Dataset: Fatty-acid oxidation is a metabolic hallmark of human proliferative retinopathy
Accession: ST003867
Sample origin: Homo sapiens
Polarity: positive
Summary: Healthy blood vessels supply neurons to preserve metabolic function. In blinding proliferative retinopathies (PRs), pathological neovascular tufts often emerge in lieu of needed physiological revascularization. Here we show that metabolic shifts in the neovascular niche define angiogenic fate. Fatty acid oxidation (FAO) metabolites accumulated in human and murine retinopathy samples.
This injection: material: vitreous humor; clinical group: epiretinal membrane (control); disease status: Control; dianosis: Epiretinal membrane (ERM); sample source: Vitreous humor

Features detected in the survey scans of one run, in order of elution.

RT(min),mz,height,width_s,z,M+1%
6.01,140.996,2.8e5,3,-,-
6.01,133.927,2.8e5,3,-,-
6.01,130.061,2.3e5,4,-,-
6.01,277.860,2.1e5,2,-,-
6.01,141.983,2.0e5,3,-,-
6.01,128.951,8.1e4,7,-,-
6.01,133.930,7.7e4,2,-,-
6.01,303.884,7.2e4,3,-,-
6.01,130.966,6.9e4,6,-,-
6.01,169.977,6.7e4,7,-,-
6.01,249.970,4.5e4,7,-,-
6.02,111.020,4.6e5,3,-,-
6.02,89.507,4.0e5,3,-,-
6.02,112.018,1.7e5,3,-,-
6.02,214.095,1.2e5,7,-,-
6.02,158.961,8.9e4,5,-,-
6.02,171.993,6.9e4,5,-,-
6.02,290.269,5.1e5,5,1,15
6.02,219.174,4.3e5,4,1,13
6.02,214.085,1.5e5,7,-,-
6.03,339.207,7.6e5,4,1,20
6.03,148.112,5.6e4,3,-,-
6.04,217.155,7.9e5,5,1,10
6.04,244.227,1.2e5,4,-,-
6.04,111.055,7.0e4,39,-,-
6.04,274.274,6.1e4,5,-,-
6.04,199.064,5.2e4,6,-,-
6.05,87.055,6.0e5,13,-,-
6.05,171.102,4.9e4,5,-,-
6.06,200.201,1.4e5,4,-,-
6.06,220.968,8.1e4,6,-,-
6.06,355.368,5.2e4,4,-,-
6.07,188.152,4.6e5,4,1,9
6.07,294.243,2.3e5,4,1,14
6.07,263.074,2.1e5,8,-,-
6.07,128.131,1.4e5,4,-,-
6.07,221.046,1.1e5,5,-,-
6.08,579.427,1.3e5,14,2,61
6.08,214.095,1.1e5,23,-,-
6.08,112.051,9.1e4,3,-,-
